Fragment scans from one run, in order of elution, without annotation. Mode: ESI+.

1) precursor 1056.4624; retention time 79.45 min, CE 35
599.3918;12%
617.3644;18%
746.3969;23%
764.4255;35%
891.5133;12%
909.4723;19%
927.3766;11%
1020.5410;24%
1038.4771;100%
1039.5654;16%

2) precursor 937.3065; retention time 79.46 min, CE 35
428.7280;47%
625.1040;58%
754.6778;52%
758.2185;90%
789.6515;79%
799.3984;100%
845.7957;69%
918.5933;94%
919.6710;98%
922.8596;56%

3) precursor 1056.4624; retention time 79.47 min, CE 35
600.4489;9%
747.3978;14%
764.2987;11%
765.3311;22%
892.5050;10%
910.5250;19%
928.4091;11%
1021.4333;11%
1039.5156;100%
1040.5502;17%

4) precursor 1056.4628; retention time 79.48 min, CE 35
404.3869;10%
599.4041;11%
617.3760;18%
746.3676;17%
764.4409;24%
891.4530;14%
909.5944;19%
927.4462;10%
1020.6217;15%
1038.5664;100%

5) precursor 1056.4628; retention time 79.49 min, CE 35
599.3112;12%
617.3584;21%
746.4614;22%
764.3784;29%
891.5299;14%
909.4344;21%
927.3846;11%
1020.4719;18%
1038.4951;100%
1039.4961;12%

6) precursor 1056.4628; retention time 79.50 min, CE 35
600.3948;8%
617.4187;9%
618.3665;9%
747.3809;14%
764.5022;11%
765.3500;18%
910.4681;19%
1021.4988;16%
1039.5334;100%
1040.6555;10%

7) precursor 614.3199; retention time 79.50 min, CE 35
383.4561;12%
451.6818;16%
458.4681;15%
523.4963;13%
555.6176;19%
564.9754;18%
569.6201;13%
595.4818;57%
596.5131;100%
597.7781;19%

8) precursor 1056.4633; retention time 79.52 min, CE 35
618.2997;12%
746.4487;12%
747.4618;13%
764.3943;11%
765.3833;22%
892.5424;11%
910.4543;20%
1021.5214;22%
1039.5183;100%
1040.6082;11%

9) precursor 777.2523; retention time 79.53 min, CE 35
299.2166;15%
534.5049;15%
630.9810;23%
638.5284;23%
714.7919;14%
730.4919;17%
732.5734;21%
758.5197;100%
759.4521;75%
760.5555;15%

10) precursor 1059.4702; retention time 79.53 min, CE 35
748.4645;9%
765.4030;8%
766.4364;16%
893.4686;9%
910.9258;8%
911.5743;19%
996.6724;8%
1022.4832;16%
1040.5337;100%
1041.6735;12%

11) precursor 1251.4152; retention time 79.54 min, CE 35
714.4932;86%
850.5316;30%
958.6417;70%
975.1749;35%
1037.6202;68%
1062.4640;90%
1191.4036;24%
1202.7324;100%
1209.3721;65%

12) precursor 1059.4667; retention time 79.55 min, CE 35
747.3864;8%
748.3974;15%
765.2811;10%
766.3833;20%
893.4946;12%
911.4543;17%
929.3990;8%
1022.4683;16%
1040.5232;100%
1041.6816;12%

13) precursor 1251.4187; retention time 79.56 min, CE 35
501.5288;8%
560.6913;7%
747.7137;87%
1039.6611;7%
1084.1512;22%
1172.5880;39%
1206.5721;31%
1228.7766;100%

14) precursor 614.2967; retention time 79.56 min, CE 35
388.2273;28%
431.4435;24%
498.9234;21%
552.3991;20%
553.4492;49%
580.5067;20%
586.5956;25%
595.5135;69%
596.3494;100%
597.4374;33%

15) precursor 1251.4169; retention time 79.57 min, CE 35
700.4891;30%
810.4838;86%
976.6281;19%
1030.5167;55%
1044.1338;30%
1066.6045;51%
1184.3145;36%
1230.1770;30%
1233.3618;100%

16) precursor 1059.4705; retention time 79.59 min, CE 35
619.3794;8%
748.3861;14%
764.3719;8%
766.3586;19%
893.6161;11%
911.4500;19%
929.4698;9%
1022.5103;21%
1040.5157;100%
1041.6453;9%

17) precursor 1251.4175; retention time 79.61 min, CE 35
815.2931;27%
971.9740;90%
982.7991;67%
991.1571;29%
1020.2781;58%
1085.7086;62%
1214.2690;100%
1214.9274;62%
1218.8589;61%
1232.9624;41%

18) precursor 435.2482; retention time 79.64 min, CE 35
239.1992;3%
267.2007;4%
306.1878;8%
386.3605;11%
390.2472;3%
399.3695;5%
400.4297;4%
403.4105;100%
417.2361;23%
418.2969;5%

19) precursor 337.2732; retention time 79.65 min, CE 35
119.0432;20%
121.0691;38%
133.0980;21%
135.1263;37%
149.1028;24%
163.1658;31%
175.1549;28%
263.2610;24%
319.3106;100%
320.3333;22%

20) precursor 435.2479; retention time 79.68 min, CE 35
239.1970;4%
267.1306;5%
274.2770;3%
306.2914;6%
386.3689;9%
390.3264;4%
399.2879;5%
403.2600;100%
417.2156;22%
418.3320;3%

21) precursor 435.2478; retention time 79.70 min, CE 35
239.1580;3%
241.1004;3%
289.3217;3%
306.3116;7%
386.3454;11%
399.3285;4%
403.2876;100%
416.7061;3%
417.3347;16%
418.2634;3%

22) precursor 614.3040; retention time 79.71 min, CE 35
515.4774;18%
525.3093;21%
540.9180;25%
553.3302;35%
577.8141;24%
578.4464;30%
581.5154;22%
595.5035;100%
596.3646;83%
597.3388;31%

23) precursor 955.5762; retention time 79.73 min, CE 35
337.2456;13%
460.2819;15%
478.2726;100%

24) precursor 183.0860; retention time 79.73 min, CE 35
68.9760;4%
99.0257;3%
110.9940;3%
123.0775;4%
128.9852;11%
141.9516;6%
146.9640;66%
164.9849;100%

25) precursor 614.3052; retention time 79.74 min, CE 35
372.2581;23%
483.7916;27%
540.1967;34%
541.0627;25%
551.7779;24%
553.4034;27%
569.8517;47%
595.3051;84%
596.4357;100%
597.4827;30%

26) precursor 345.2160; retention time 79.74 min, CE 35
216.0681;9%
286.2310;61%
299.2551;48%
300.2263;52%
303.2766;8%
310.2352;10%
317.3098;15%
326.3137;20%
327.2348;34%
328.3088;100%

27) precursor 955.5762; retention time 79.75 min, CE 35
460.0698;15%
461.2646;18%
478.2516;67%
479.3673;100%
643.6566;5%
649.5208;4%
827.3110;4%
938.4045;5%
939.1165;5%
939.8601;16%

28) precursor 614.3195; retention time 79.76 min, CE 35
425.2350;25%
496.7357;18%
539.2018;20%
553.4890;22%
568.1215;38%
581.6509;23%
583.4279;55%
595.4839;51%
596.2870;100%
596.9570;25%

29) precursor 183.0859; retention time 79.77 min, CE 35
68.9812;4%
99.0118;2%
110.9638;3%
123.0750;3%
129.0337;11%
142.0039;7%
146.9665;64%
165.0238;100%

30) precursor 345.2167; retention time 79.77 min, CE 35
258.2701;14%
286.2036;56%
299.2423;51%
300.2435;54%
303.2646;10%
310.3145;9%
317.3336;14%
326.3213;29%
327.3738;43%
328.2711;100%

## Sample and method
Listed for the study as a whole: Petroselinum crispum, blank sample
Acquired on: LTQ-FT (Thermo Fisher Scientific)
Sample: tissue: root; treatment: cultivation shelf grown; organism: Petroselinum crispum; cultivar: Paramount
Title: LC-MS analysis of parsley
Accession: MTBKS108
